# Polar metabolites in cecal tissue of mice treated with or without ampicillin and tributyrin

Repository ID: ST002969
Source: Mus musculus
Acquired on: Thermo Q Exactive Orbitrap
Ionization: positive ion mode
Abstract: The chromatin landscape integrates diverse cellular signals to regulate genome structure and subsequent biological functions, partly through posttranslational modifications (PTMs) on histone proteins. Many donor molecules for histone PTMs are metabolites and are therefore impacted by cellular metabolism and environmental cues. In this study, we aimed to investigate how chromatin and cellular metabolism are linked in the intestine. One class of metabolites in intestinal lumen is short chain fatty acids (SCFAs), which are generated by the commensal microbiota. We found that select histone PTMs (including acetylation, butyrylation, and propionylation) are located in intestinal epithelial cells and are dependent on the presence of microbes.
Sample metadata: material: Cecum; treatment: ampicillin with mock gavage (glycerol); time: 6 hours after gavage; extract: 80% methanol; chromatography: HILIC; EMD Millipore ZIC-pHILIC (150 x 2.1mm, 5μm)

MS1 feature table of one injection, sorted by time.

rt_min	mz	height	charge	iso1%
10.13	160.133	1.9e5	-	-
10.13	127.050	8.9e4	-	-
10.13	150.058	7.9e4	-	-
10.13	264.098	6.6e4	-	-
10.14	476.177	8.3e4	1	23
10.16	123.055	7.0e5	-	-
10.16	325.161	2.1e5	-	-
10.16	74.060	1.6e5	-	-
10.16	193.097	1.4e5	-	-
10.16	228.196	1.2e5	-	-
10.16	229.118	1.1e5	-	-
10.16	279.134	7.1e4	-	-
10.16	275.160	7.0e4	-	-
10.16	72.044	6.7e4	-	-
10.16	192.050	6.6e4	-	-
10.20	239.139	7.6e5	1	15
10.20	188.128	5.3e5	1	11
10.20	172.133	3.5e5	-	-
10.20	120.065	3.1e5	-	-
10.20	186.087	1.9e5	-	-
10.20	106.086	1.9e5	-	-
10.20	122.081	1.0e5	-	-
10.20	112.076	1.0e5	-	-
10.20	342.202	9.6e4	-	-
10.20	185.128	9.2e4	-	-
10.20	129.066	8.4e4	-	-
10.20	113.071	8.1e4	-	-
10.20	238.128	7.8e4	-	-
10.20	272.124	7.4e4	-	-
10.20	130.142	6.9e4	-	-
10.23	322.143	4.0e5	1	15
10.23	205.101	3.2e5	-	-
10.23	245.161	2.4e5	-	-
10.23	150.076	1.1e5	-	-
10.23	113.047	1.1e5	-	-
10.23	209.108	9.2e4	-	-
10.23	296.160	7.5e4	-	-
10.23	246.134	7.0e4	-	-
10.26	129.102	7.1e5	1	8
10.26	223.108	1.6e5	-	-
10.26	178.107	9.8e4	-	-
10.26	245.090	8.4e4	-	-
10.26	76.039	8.4e4	-	-
10.26	537.241	6.9e4	1	26
10.29	266.075	6.0e5	1	9
10.29	295.158	4.0e5	-	-
10.29	148.043	1.3e5	-	-
10.29	149.100	7.6e4	-	-
10.30	455.181	6.7e5	1	18
10.30	509.161	2.0e5	1	19
10.32	277.148	7.3e4	-	-
10.33	467.251	1.2e5	-	-
10.33	477.163	1.2e5	1	16
10.33	505.243	1.0e5	1	23
10.33	511.292	6.5e4	1	35
10.35	282.049	4.5e5	-	-
10.35	204.134	2.6e5	-	-
10.35	126.055	1.6e5	-	-
10.35	201.087	1.3e5	-	-
10.35	171.149	9.3e4	-	-
10.35	155.107	9.0e4	-	-
10.35	124.039	8.5e4	-	-
10.35	133.061	8.0e4	-	-
10.35	201.160	7.5e4	-	-
10.35	98.096	6.8e4	-	-
10.36	464.207	8.6e5	1	21
10.38	276.144	4.3e5	-	-
10.38	99.055	1.4e5	-	-
10.38	154.098	7.2e4	-	-
10.39	471.137	8.2e5	1	23
10.41	135.027	4.3e5	-	-
10.41	61.011	3.9e5	-	-
10.41	219.134	2.0e5	-	-
10.41	348.170	1.3e5	-	-
10.41	395.142	9.4e4	-	-
10.41	158.165	9.0e4	-	-
10.41	256.166	8.1e4	-	-
10.41	251.054	7.7e4	-	-
10.42	509.093	1.5e5	1	22
10.42	451.230	1.4e5	-	-
10.42	493.119	1.2e5	1	19
10.42	475.145	1.0e5	1	23
10.45	127.015	6.8e5	-	-
10.45	60.057	1.2e5	-	-
10.45	140.011	7.7e4	-	-
10.45	63.017	7.1e4	-	-
10.48	166.107	6.4e5	-	-
10.48	239.008	2.3e5	-	-
10.48	371.148	1.5e5	-	-
10.48	191.085	1.4e5	-	-
10.48	388.190	8.7e4	-	-
10.48	445.062	7.7e4	1	10
10.51	155.069	8.7e5	-	-
10.51	223.034	6.0e5	-	-
10.51	350.103	5.7e5	1	10
10.51	72.985	5.6e5	-	-
10.51	190.127	5.2e5	-	-
10.51	174.039	4.2e5	-	-
10.51	98.984	2.9e5	-	-
10.51	280.139	2.7e5	-	-
10.51	147.076	2.6e5	-	-
10.51	405.142	2.5e5	-	-
10.51	87.026	2.1e5	-	-
10.51	107.065	1.9e5	-	-
10.51	356.146	1.9e5	-	-
10.51	144.048	1.4e5	-	-
10.51	134.031	1.1e5	-	-
10.51	105.068	1.1e5	-	-
10.51	304.116	1.0e5	-	-
10.51	356.117	8.8e4	-	-
10.51	150.118	7.6e4	-	-
10.54	158.068	8.1e5	-	-
10.54	151.058	7.7e5	-	-
10.54	152.071	5.4e5	-	-
10.54	83.060	3.3e5	-	-
10.54	153.057	2.8e5	-	-
10.54	135.044	2.7e5	-	-
10.54	417.245	2.6e5	-	-
10.54	159.092	1.8e5	-	-
10.54	157.071	1.6e5	-	-
10.54	155.075	1.5e5	-	-
10.54	132.081	1.3e5	-	-
10.54	140.045	1.1e5	-	-
10.54	246.145	1.0e5	-	-
10.54	361.146	9.7e4	-	-
10.54	157.078	8.6e4	-	-
10.54	108.060	7.9e4	-	-
10.54	316.137	7.8e4	-	-
10.54	160.133	6.5e4	-	-
10.57	214.091	7.1e5	-	-
10.57	190.013	5.8e5	-	-
10.57	151.055	2.8e5	-	-
10.57	161.100	1.5e5	-	-
10.57	187.108	1.3e5	-	-
10.57	63.017	1.2e5	-	-
10.57	283.116	1.1e5	-	-
10.57	206.095	1.1e5	-	-
10.57	227.079	1.0e5	-	-
10.57	212.139	9.7e4	-	-
10.57	111.059	9.1e4	-	-
10.57	213.094	8.9e4	-	-
10.57	146.060	8.6e4	-	-
10.57	426.187	8.3e4	-	-
10.57	158.076	7.9e4	-	-
10.58	649.298	6.4e4	1	35
10.60	243.053	2.6e5	-	-
10.60	230.186	1.7e5	-	-
10.60	188.054	1.4e5	-	-
10.60	322.187	1.4e5	-	-
10.60	217.118	1.2e5	-	-
10.60	204.028	1.2e5	-	-
10.60	188.103	1.1e5	-	-
10.60	416.185	1.0e5	-	-
10.60	101.071	9.0e4	-	-
10.60	130.065	8.9e4	-	-
10.60	200.122	8.7e4	-	-
10.60	374.108	7.8e4	-	-
10.60	230.102	7.3e4	-	-
10.64	194.118	4.7e5	-	-
10.64	244.079	3.8e5	-	-
10.64	246.095	2.2e5	-	-
10.64	265.144	1.6e5	-	-
10.64	196.097	1.4e5	-	-
10.64	262.069	1.0e5	-	-
10.64	116.126	9.9e4	-	-
10.64	142.086	7.8e4	-	-
10.64	413.124	6.8e4	-	-
10.64	467.190	3.3e5	1	24
10.64	483.164	3.1e5	1	22
10.67	244.112	2.8e5	-	-
10.67	273.048	1.5e5	-	-
10.67	103.050	8.0e4	-	-
10.67	159.149	7.0e4	-	-
10.67	260.197	6.4e4	-	-
10.68	678.277	2.5e5	1	32
10.68	462.234	1.3e5	1	22
10.70	148.061	3.4e5	-	-
10.70	176.128	3.2e5	-	-
10.70	139.098	2.2e5	-	-
10.70	95.060	2.0e5	-	-
10.70	205.082	1.9e5	-	-
10.70	257.074	1.1e5	-	-
10.70	132.138	1.1e5	-	-
10.70	153.041	1.0e5	-	-
10.70	199.121	1.0e5	-	-
10.70	180.087	8.5e4	-	-
10.70	213.094	7.4e4	-	-
10.70	98.060	6.4e4	-	-
10.71	631.124	8.6e4	1	26
10.73	213.123	6.3e5	1	12
10.73	154.134	5.0e5	1	9
10.73	260.053	3.5e5	1	12
10.73	79.021	3.4e5	-	-
10.73	146.980	2.3e5	-	-
10.73	219.098	2.2e5	-	-
10.73	251.054	1.5e5	-	-
10.73	118.122	1.5e5	-	-
10.73	124.087	1.4e5	-	-
10.73	170.118	1.3e5	-	-
10.73	138.103	1.2e5	-	-
10.73	235.081	1.2e5	-	-
10.73	174.076	1.1e5	-	-
10.73	106.050	1.0e5	-	-
10.73	144.150	1.0e5	-	-
10.73	130.123	1.0e5	-	-
10.73	124.039	9.9e4	-	-
10.73	169.134	8.8e4	-	-
10.73	130.602	7.7e4	-	-
10.73	84.056	7.6e4	-	-
10.73	138.091	7.6e4	-	-
10.73	190.997	7.3e4	-	-
10.73	87.063	6.7e4	-	-
10.76	84.081	7.3e5	1	7
10.76	220.106	3.7e5	-	-
10.76	168.066	3.6e5	-	-
10.76	74.024	2.6e5	-	-
10.76	242.102	2.3e5	-	-
10.76	315.158	1.3e5	-	-
10.76	120.102	9.2e4	-	-
10.77	655.335	1.2e5	1	39
10.80	236.080	3.4e5	-	-
10.80	303.071	1.3e5	-	-
10.80	341.174	1.2e5	-	-
10.83	160.108	4.3e5	-	-
10.83	215.139	2.5e5	-	-
10.83	237.112	2.3e5	2	27
10.83	143.082	1.7e5	-	-
10.83	265.155	1.6e5	-	-
10.83	103.086	1.5e5	-	-
10.83	277.085	1.3e5	-	-
10.83	120.065	1.2e5	-	-
10.83	151.035	9.7e4	-	-
10.83	187.217	8.4e4	-	-
10.83	277.199	7.9e4	-	-
10.83	221.092	7.7e4	-	-
10.83	161.128	7.5e4	-	-
10.83	167.013	6.4e4	-	-
10.84	473.219	3.4e5	1	20
10.86	114.091	5.1e5	-	-
10.86	144.982	5.0e5	-	-
10.86	276.126	3.7e5	-	-
10.86	240.109	2.6e5	-	-
10.86	208.064	1.6e5	-	-
10.86	164.038	1.4e5	-	-
10.86	192.123	1.4e5	-	-
10.86	175.058	1.2e5	-	-
10.86	262.091	1.1e5	-	-
10.86	278.065	9.8e4	-	-
10.86	145.134	7.3e4	-	-
10.86	146.027	7.0e4	-	-
10.86	280.104	6.5e4	-	-
10.86	261.121	6.5e4	-	-
10.89	161.100	2.9e5	-	-
10.89	145.097	1.8e5	-	-
10.89	231.098	9.7e4	-	-
10.89	209.069	6.9e4	-	-
10.93	94.065	1.9e5	-	-
10.93	215.103	1.5e5	-	-
10.93	97.076	6.9e4	-	-
10.93	519.114	1.1e5	1	24
10.96	271.140	4.1e5	-	-
10.96	135.102	3.0e5	-	-
10.96	149.074	2.1e5	-	-
10.96	176.092	1.8e5	-	-
10.96	242.115	1.6e5	-	-
10.96	176.165	1.5e5	-	-
10.96	142.134	1.4e5	-	-
10.96	280.133	1.2e5	-	-
10.99	121.081	8.7e5	-	-
10.99	157.097	8.5e5	-	-
10.99	77.091	8.1e5	-	-
10.99	101.107	7.5e5	-	-
10.99	327.159	7.2e5	-	-
10.99	83.085	1.8e5	-	-
11.02	126.091	6.2e5	-	-
11.02	159.113	2.8e5	-	-
11.02	231.171	2.1e5	-	-
11.09	221.186	4.3e5	-	-
11.15	101.107	6.3e5	-	-
11.21	160.097	2.5e5	-	-
11.24	265.112	8.0e5	-	-
11.24	231.170	6.7e5	-	-
11.24	71.068	3.4e5	-	-
11.24	260.053	2.8e5	-	-
11.24	56.050	2.4e5	-	-
11.24	288.203	1.8e5	-	-
11.24	330.060	1.3e5	-	-
11.25	445.166	1.0e5	1	16
11.28	306.081	8.2e5	-	-
11.28	87.092	7.9e5	-	-
11.28	244.079	3.7e5	-	-
11.28	213.123	3.5e5	-	-
11.28	190.144	2.6e5	-	-
11.28	61.078	2.5e5	-	-
11.28	228.098	2.1e5	-	-
11.28	161.128	1.8e5	-	-
11.28	74.060	1.8e5	-	-
11.28	144.048	1.6e5	-	-
11.28	116.111	1.3e5	-	-
11.28	589.174	2.0e5	1	23
11.28	517.170	1.2e5	1	19
11.28	605.147	1.0e5	1	27
11.31	119.016	3.2e5	-	-
11.31	271.140	2.1e5	-	-
11.31	204.123	2.0e5	-	-
11.31	84.081	1.4e5	-	-
11.31	205.118	9.7e4	-	-
11.31	324.053	9.5e4	-	-
11.34	158.092	7.7e5	-	-
11.34	116.107	4.8e5	-	-
11.34	73.076	3.9e5	-	-
11.34	99.092	2.1e5	-	-
11.34	128.071	1.9e5	-	-
11.34	189.135	1.7e5	-	-
11.34	101.115	1.5e5	-	-
11.34	136.043	1.2e5	-	-
11.34	222.097	1.2e5	-	-
11.34	131.082	1.1e5	-	-
11.34	259.069	9.4e4	-	-
11.34	114.055	8.4e4	-	-
11.34	172.144	8.3e4	-	-
11.37	186.087	7.2e5	-	-
11.37	134.118	6.9e5	-	-
11.37	194.085	5.4e5	-	-
11.37	239.139	5.2e5	1	19
11.37	293.063	4.5e5	-	-
11.37	192.074	4.1e5	-	-
11.37	128.118	3.7e5	-	-
11.37	88.087	3.6e5	-	-
11.37	327.116	3.5e5	-	-
11.37	204.087	3.4e5	-	-
11.37	130.086	3.1e5	-	-
11.37	175.108	2.9e5	-	-
11.37	243.095	2.3e5	-	-
11.37	226.155	2.1e5	-	-
11.37	150.113	1.5e5	-	-
11.37	171.090	1.4e5	-	-
11.37	173.140	1.3e5	-	-
11.37	111.055	1.3e5	-	-
11.37	112.050	1.2e5	-	-
11.37	294.101	1.1e5	-	-
11.37	114.102	1.0e5	-	-
11.37	115.086	9.5e4	-	-
11.37	126.055	9.1e4	-	-
11.37	261.121	8.9e4	-	-
11.37	151.097	8.4e4	-	-
11.37	188.128	8.0e4	-	-
11.37	78.956	7.6e4	-	-
11.37	228.196	7.5e4	-	-
11.37	151.062	7.3e4	-	-
11.37	217.068	6.9e4	-	-
11.38	488.178	2.1e5	1	18
11.38	476.229	9.9e4	1	21
11.38	538.205	9.4e4	1	20
11.41	277.089	8.2e5	1	12
11.41	124.087	6.1e5	-	-
11.41	61.040	3.7e5	-	-
11.41	172.133	3.2e5	-	-
11.41	194.118	2.6e5	-	-
11.41	276.196	2.4e5	-	-
11.41	64.016	2.3e5	-	-
11.41	305.134	2.2e5	-	-
11.41	208.048	2.0e5	-	-
11.41	189.102	1.8e5	-	-
11.41	188.103	1.7e5	-	-
11.41	180.123	1.5e5	-	-
11.41	343.090	1.3e5	-	-
11.41	95.060	1.3e5	-	-
11.41	161.092	1.2e5	-	-
11.41	144.066	1.0e5	-	-
11.41	242.115	9.6e4	-	-
11.41	118.122	8.3e4	-	-
11.41	244.191	7.9e4	-	-
11.41	321.058	7.1e4	-	-
11.41	304.088	7.0e4	-	-
11.41	137.065	6.9e4	-	-
11.41	191.111	6.5e4	-	-
11.41	531.293	1.1e5	2	59
11.44	73.065	4.9e5	-	-
11.44	85.076	2.4e5	-	-
11.44	219.098	2.4e5	-	-
11.44	301.179	1.9e5	-	-
11.44	176.128	1.5e5	-	-
11.44	117.102	1.4e5	-	-
11.44	191.164	9.9e4	-	-
11.44	115.069	9.1e4	-	-
11.47	190.107	7.5e5	-	-
11.47	130.050	3.2e5	-	-
11.47	172.116	2.3e5	-	-
11.47	124.039	1.6e5	-	-
11.47	84.056	7.0e4	-	-
11.50	254.161	6.9e5	-	-
11.50	121.076	3.4e5	-	-
11.50	114.091	3.3e5	-	-
11.50	125.071	2.9e5	-	-
11.50	162.045	2.7e5	-	-
11.50	217.118	2.4e5	-	-
11.50	146.981	2.2e5	-	-
11.50	252.049	1.8e5	-	-
11.50	224.113	1.8e5	-	-
